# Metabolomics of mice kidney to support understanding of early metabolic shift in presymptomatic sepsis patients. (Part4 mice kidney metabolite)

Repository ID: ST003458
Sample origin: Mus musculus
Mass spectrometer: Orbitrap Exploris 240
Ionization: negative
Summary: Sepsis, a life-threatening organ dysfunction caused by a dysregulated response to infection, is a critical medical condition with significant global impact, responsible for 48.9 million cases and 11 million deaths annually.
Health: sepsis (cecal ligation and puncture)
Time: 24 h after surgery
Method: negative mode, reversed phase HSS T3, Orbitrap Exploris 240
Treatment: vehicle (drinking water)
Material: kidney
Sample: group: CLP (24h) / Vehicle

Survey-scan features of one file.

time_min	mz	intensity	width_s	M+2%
6.21	256.926	5.9e4	3	-
6.22	351.143	3.7e5	3	-
6.22	315.167	2.7e5	3	-
6.22	392.182	2.7e5	3	-
6.22	470.226	2.4e5	3	-
6.22	582.362	1.8e5	3	-
6.22	378.163	1.7e5	3	-
6.22	445.230	1.6e5	3	-
6.22	388.173	1.1e5	3	-
6.22	459.203	6.9e4	3	-
6.23	423.202	3.3e5	3	-
6.23	450.221	1.4e5	3	-
6.23	551.197	1.4e5	3	-
6.23	360.177	1.2e5	4	-
6.23	656.299	1.1e5	3	-
6.23	425.199	9.3e4	3	-
6.23	500.199	8.9e4	5	-
6.23	450.150	8.9e4	4	-
6.23	446.208	7.9e4	3	-
6.23	433.230	7.2e4	3	-
6.25	288.157	2.9e5	3	-
6.25	302.172	2.8e5	3	-
6.25	402.149	2.5e5	3	-
6.25	400.134	1.9e5	3	-
6.25	498.341	1.7e5	3	-
6.25	322.118	1.7e5	3	-
6.25	373.209	1.1e5	4	-
6.25	436.134	1.1e5	3	-
6.25	443.176	1.1e5	3	-
6.25	372.133	1.0e5	3	-
6.25	365.158	8.1e4	3	-
6.25	358.117	6.6e4	3	-
6.26	322.141	3.7e5	3	-
6.26	444.196	3.2e5	3	-
6.26	366.180	2.8e5	3	-
6.26	396.021	2.7e5	3	39
6.26	375.121	1.9e5	3	-
6.26	385.993	1.4e5	3	-
6.26	382.175	1.2e5	2	-
6.26	460.191	1.1e5	2	-
